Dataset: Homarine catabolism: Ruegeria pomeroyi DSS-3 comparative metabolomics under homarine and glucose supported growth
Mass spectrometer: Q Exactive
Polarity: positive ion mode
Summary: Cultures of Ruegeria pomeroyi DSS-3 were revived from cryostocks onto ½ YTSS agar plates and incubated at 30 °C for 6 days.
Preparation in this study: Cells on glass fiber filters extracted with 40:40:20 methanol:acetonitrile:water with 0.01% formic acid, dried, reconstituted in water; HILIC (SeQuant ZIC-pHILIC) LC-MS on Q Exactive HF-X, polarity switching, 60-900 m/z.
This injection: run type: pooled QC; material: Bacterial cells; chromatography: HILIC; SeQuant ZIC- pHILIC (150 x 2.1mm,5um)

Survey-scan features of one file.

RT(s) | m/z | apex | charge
78 | 540.3737 | 4.2e4 | -
78 | 313.1758 | 3.6e4 | -
78 | 156.0768 | 2.9e4 | -
79 | 538.2860 | 1.1e5 | -
79 | 432.2377 | 9.6e4 | -
79 | 450.2337 | 9.4e4 | -
79 | 587.3095 | 9.3e4 | -
79 | 446.2939 | 5.4e4 | -
79 | 557.2993 | 5.0e4 | -
80 | 465.2167 | 1.2e5 | -
80 | 438.3063 | 1.2e5 | -
80 | 60.0582 | 9.9e4 | -
80 | 394.2433 | 8.6e4 | -
80 | 455.3408 | 6.5e4 | -
80 | 396.2595 | 5.8e4 | -
80 | 290.2689 | 5.7e4 | -
80 | 542.2805 | 4.1e4 | -
81 | 294.2062 | 7.2e4 | -
81 | 366.2849 | 7.1e4 | -
81 | 473.2648 | 6.4e4 | -
81 | 415.2112 | 6.0e4 | -
81 | 448.3084 | 5.9e4 | -
81 | 390.2655 | 5.5e4 | -
81 | 106.0529 | 5.4e4 | -
81 | 458.2534 | 4.4e4 | -
81 | 402.2655 | 3.9e4 | -
81 | 318.1913 | 2.9e4 | -
81 | 123.0918 | 1.3e5 | -
81 | 497.2793 | 1.3e5 | -
81 | 600.3212 | 7.0e4 | -
81 | 454.3013 | 5.8e4 | -
81 | 226.8810 | 4.6e4 | -
81 | 375.1651 | 4.5e4 | -
81 | 243.2067 | 3.7e4 | -
81 | 232.1194 | 3.6e4 | -
81 | 88.1126 | 3.5e4 | -
81 | 368.3009 | 3.4e4 | -
82 | 420.2227 | 1.0e5 | -
82 | 305.2112 | 4.8e4 | -
82 | 614.3003 | 3.4e4 | -
82 | 472.3481 | 3.4e4 | -
82 | 123.9217 | 2.6e4 | -
83 | 426.1969 | 7.9e4 | -
83 | 589.2885 | 5.0e4 | -
83 | 367.2517 | 4.2e4 | -
83 | 470.2232 | 3.9e4 | -
83 | 404.2816 | 3.9e4 | -
83 | 360.2382 | 3.5e4 | -
83 | 394.2206 | 3.3e4 | -
83 | 257.1535 | 2.9e4 | -
84 | 410.1658 | 1.2e5 | -
84 | 382.1707 | 7.0e4 | -
84 | 330.2067 | 5.4e4 | -
84 | 350.1964 | 5.2e4 | -
84 | 307.1537 | 4.4e4 | -
84 | 332.2218 | 4.4e4 | -
84 | 98.9846 | 3.7e4 | -
84 | 398.3005 | 3.6e4 | -
84 | 338.1966 | 3.6e4 | -
84 | 246.1983 | 2.7e4 | -
85 | 437.2206 | 1.3e5 | -
85 | 161.0961 | 6.1e4 | -
85 | 331.1901 | 4.9e4 | -
85 | 366.2275 | 4.5e4 | -
85 | 452.2657 | 4.3e4 | -
85 | 630.2967 | 3.9e4 | -
85 | 352.2474 | 3.3e4 | -
85 | 127.0616 | 3.1e4 | -
86 | 366.1763 | 1.0e5 | -
86 | 352.2327 | 1.0e5 | -
86 | 433.2183 | 1.0e5 | -
86 | 628.2807 | 7.9e4 | -
86 | 105.0450 | 6.6e4 | -
86 | 425.3105 | 6.2e4 | -
86 | 348.2164 | 6.2e4 | -
86 | 426.2334 | 5.2e4 | -
86 | 352.2116 | 4.9e4 | -
86 | 139.0504 | 3.8e4 | -
86 | 324.2171 | 3.5e4 | -
86 | 112.0621 | 2.8e4 | -
87 | 532.2606 | 6.8e4 | -
87 | 287.2005 | 5.6e4 | -
87 | 531.2839 | 4.1e4 | -
87 | 300.2172 | 4.1e4 | -
87 | 277.1796 | 3.9e4 | -
87 | 104.0372 | 3.7e4 | -
87 | 241.1798 | 3.3e4 | -
87 | 472.3120 | 3.2e4 | -
87 | 367.2547 | 3.1e4 | -
88 | 308.2065 | 8.8e4 | -
88 | 243.6847 | 5.4e4 | -
88 | 414.3056 | 4.6e4 | -
88 | 253.1797 | 4.2e4 | -
88 | 269.1538 | 3.8e4 | -
88 | 247.1650 | 3.4e4 | -
88 | 159.0651 | 3.4e4 | -
88 | 87.0922 | 2.8e4 | -
88 | 255.1956 | 2.7e4 | -
89 | 322.2222 | 1.2e5 | -
89 | 307.2112 | 7.4e4 | -
89 | 456.3170 | 7.0e4 | -
89 | 303.1953 | 6.5e4 | -
89 | 380.1915 | 6.4e4 | -
89 | 458.3326 | 6.0e4 | -
89 | 444.2227 | 5.6e4 | -
89 | 271.1692 | 5.1e4 | -
89 | 285.1847 | 4.6e4 | -
89 | 350.2319 | 4.6e4 | -
89 | 317.1747 | 4.4e4 | -
89 | 346.2386 | 4.4e4 | -
89 | 244.2636 | 4.3e4 | -
89 | 340.2689 | 4.3e4 | -
89 | 288.2897 | 4.0e4 | -
89 | 69.0454 | 3.9e4 | -
89 | 96.0449 | 3.4e4 | -
89 | 329.1741 | 2.8e4 | -
89 | 113.1076 | 2.7e4 | -
89 | 420.2378 | 2.7e4 | -
90 | 308.2429 | 1.2e5 | -
90 | 410.2021 | 8.6e4 | -
90 | 228.1495 | 8.4e4 | -
90 | 382.2074 | 7.3e4 | -
90 | 378.2125 | 6.8e4 | -
90 | 349.2049 | 6.1e4 | -
90 | 212.1435 | 5.6e4 | -
90 | 279.1590 | 5.6e4 | -
90 | 346.2223 | 5.4e4 | -
90 | 308.1340 | 5.1e4 | -
90 | 289.1762 | 5.0e4 | -
90 | 292.1907 | 4.7e4 | -
90 | 315.1958 | 4.6e4 | -
90 | 275.1278 | 4.5e4 | -
90 | 404.2062 | 4.5e4 | -
90 | 298.2009 | 4.5e4 | -
90 | 209.1537 | 4.3e4 | -
90 | 275.1639 | 4.3e4 | -
90 | 213.1484 | 4.2e4 | -
90 | 258.2064 | 4.0e4 | -
90 | 239.1642 | 3.8e4 | -
90 | 406.2076 | 3.7e4 | -
90 | 334.2008 | 3.4e4 | -
90 | 319.1903 | 3.4e4 | -
90 | 305.1742 | 3.1e4 | -
91 | 223.0965 | 1.1e5 | -
91 | 354.2487 | 9.4e4 | -
91 | 301.1798 | 7.2e4 | -
91 | 325.1257 | 6.5e4 | -
91 | 512.2705 | 6.4e4 | -
91 | 195.1380 | 6.4e4 | -
91 | 336.2167 | 5.4e4 | -
91 | 336.2018 | 5.3e4 | -
91 | 211.1693 | 5.2e4 | -
91 | 287.1637 | 4.6e4 | -
91 | 299.1642 | 4.1e4 | -
91 | 322.2377 | 4.0e4 | -
91 | 346.2017 | 3.8e4 | -
91 | 221.1539 | 3.8e4 | -
91 | 322.2006 | 3.6e4 | -
91 | 444.3159 | 3.0e4 | -
91 | 398.2748 | 1.2e5 | -
91 | 336.1651 | 1.1e5 | -
91 | 190.0499 | 8.0e4 | -
91 | 352.1966 | 7.6e4 | -
91 | 289.2008 | 7.3e4 | -
91 | 255.1589 | 4.9e4 | -
91 | 291.1954 | 4.1e4 | -
91 | 285.1483 | 4.1e4 | -
91 | 237.1486 | 3.8e4 | -
91 | 249.1848 | 3.7e4 | -
91 | 111.0808 | 3.6e4 | -
91 | 225.1484 | 3.5e4 | -
91 | 193.1588 | 3.1e4 | -
91 | 362.1808 | 3.1e4 | -
91 | 230.2114 | 3.0e4 | -
91 | 231.1225 | 2.8e4 | -
91 | 186.1853 | 2.6e4 | -
92 | 530.2802 | 1.1e5 | -
92 | 400.2903 | 8.2e4 | -
92 | 570.2763 | 6.0e4 | -
92 | 137.1155 | 5.2e4 | -
92 | 315.1588 | 4.7e4 | -
92 | 97.0653 | 3.9e4 | -
92 | 398.2386 | 3.8e4 | -
93 | 452.2125 | 5.0e4 | -
93 | 386.3017 | 4.5e4 | -
93 | 490.3215 | 3.2e4 | -
93 | 192.1383 | 3.2e4 | -
93 | 376.1967 | 3.0e4 | -
93 | 318.1550 | 2.9e4 | -
93 | 135.1169 | 2.6e4 | -
93 | 284.1859 | 2.5e4 | -
93 | 496.2932 | 2.4e4 | -
94 | 290.1596 | 9.9e4 | -
94 | 163.0754 | 7.6e4 | -
94 | 321.1548 | 5.8e4 | -
94 | 305.1593 | 5.6e4 | -
94 | 394.2081 | 5.3e4 | -
94 | 101.0601 | 5.2e4 | -
94 | 291.1438 | 5.1e4 | -
94 | 123.0807 | 5.0e4 | -
